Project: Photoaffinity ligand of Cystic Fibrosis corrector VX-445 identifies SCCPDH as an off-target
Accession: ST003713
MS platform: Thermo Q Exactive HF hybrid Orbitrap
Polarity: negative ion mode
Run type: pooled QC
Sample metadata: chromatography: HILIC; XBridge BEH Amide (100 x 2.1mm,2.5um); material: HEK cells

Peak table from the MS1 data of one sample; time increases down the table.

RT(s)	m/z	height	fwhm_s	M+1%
447	134.894	9.8e4	5	-
447	153.000	5.4e4	5	-
448	374.094	3.6e4	4	-
448	347.075	3.6e4	5	-
448	110.024	2.6e4	8	-
448	136.891	3.2e4	16	-
448	342.044	2.1e5	10	13
449	240.051	4.2e4	7	-
449	410.032	4.1e4	9	-
450	372.974	3.4e4	9	-
451	419.988	3.3e4	8	-
451	194.012	2.6e4	5	-
453	290.088	3.8e4	8	-
453	106.041	5.2e4	1	-
454	144.923	1.5e5	18	-
455	211.001	3.2e4	6	-
455	115.920	1.8e5	7	-
455	96.970	7.9e4	3	-
455	229.083	3.0e4	5	-
458	118.923	3.9e4	15	-
458	173.926	3.6e4	15	-
458	115.920	1.8e5	6	-
459	158.978	3.6e4	24	-
460	132.867	3.5e4	11	-
461	145.061	2.8e5	1	-
462	387.115	1.2e5	5	14
462	377.086	4.6e4	4	14
463	133.014	2.3e5	2	-
463	127.051	2.3e5	1	-
463	146.045	1.9e5	1	-
463	128.035	1.7e5	1	-
463	341.109	3.3e4	5	-
463	213.049	1.0e5	4	7
463	404.105	5.4e4	4	16
463	230.039	2.8e4	3	-
464	265.021	2.8e4	3	-
464	313.113	1.2e5	3	15
464	487.178	8.5e4	3	19
464	164.038	4.2e4	5	-
464	291.131	4.4e4	3	-
464	244.987	2.8e4	5	-
465	138.984	1.8e5	3	-
465	135.029	1.1e5	19	-
465	336.079	4.3e4	3	-
465	331.996	3.7e4	4	29
465	314.097	1.5e5	3	10
465	109.040	5.1e4	12	-
465	200.997	2.8e4	7	-
465	348.035	2.7e4	5	-
465	488.163	9.4e4	3	21
465	346.034	4.8e4	4	-
466	182.986	3.6e4	4	-
466	491.096	3.2e4	3	-
466	138.984	2.5e5	2	-
467	146.064	2.7e5	3	-
467	115.003	4.0e4	9	-
467	146.038	3.8e4	2	-
467	112.985	2.0e5	4	-
467	146.042	1.4e5	2	-
467	266.005	6.5e4	8	-
467	78.959	1.5e5	6	-
467	187.941	7.5e4	17	-
467	202.997	5.5e4	4	-
467	235.003	5.3e4	8	-
467	252.994	3.3e4	10	-
468	96.969	2.5e5	2	-
468	138.984	2.7e5	5	-
468	183.970	2.5e5	3	-
468	337.063	2.0e5	8	-
468	185.006	4.3e4	10	-
468	285.001	3.8e4	7	-
468	153.000	3.2e4	9	-
468	317.007	3.1e4	11	-
468	286.974	1.1e5	9	-
468	484.116	4.7e4	6	-
468	371.001	4.1e4	7	-
468	129.019	4.0e4	6	-
469	94.995	5.9e4	8	-
469	316.044	5.5e4	6	-
469	452.171	4.9e4	4	-
469	183.970	2.7e5	1	-
469	96.970	2.6e5	3	-
469	302.052	1.5e5	7	13
469	346.011	1.4e5	7	-
469	293.099	1.3e5	6	-
469	347.019	1.1e5	7	16
469	359.045	5.0e4	7	-
469	214.033	4.2e4	11	-
469	184.970	3.4e4	7	-
469	351.014	3.0e4	5	-
469	338.067	3.0e4	7	-
469	506.098	2.8e4	8	-
469	191.019	1.2e5	7	-
469	170.990	1.1e5	10	-
469	331.046	4.6e4	7	-
469	201.981	7.3e4	7	-
469	165.959	3.8e4	6	-
470	515.045	4.6e4	7	-
470	211.006	3.2e4	5	-
470	538.036	2.7e4	5	-
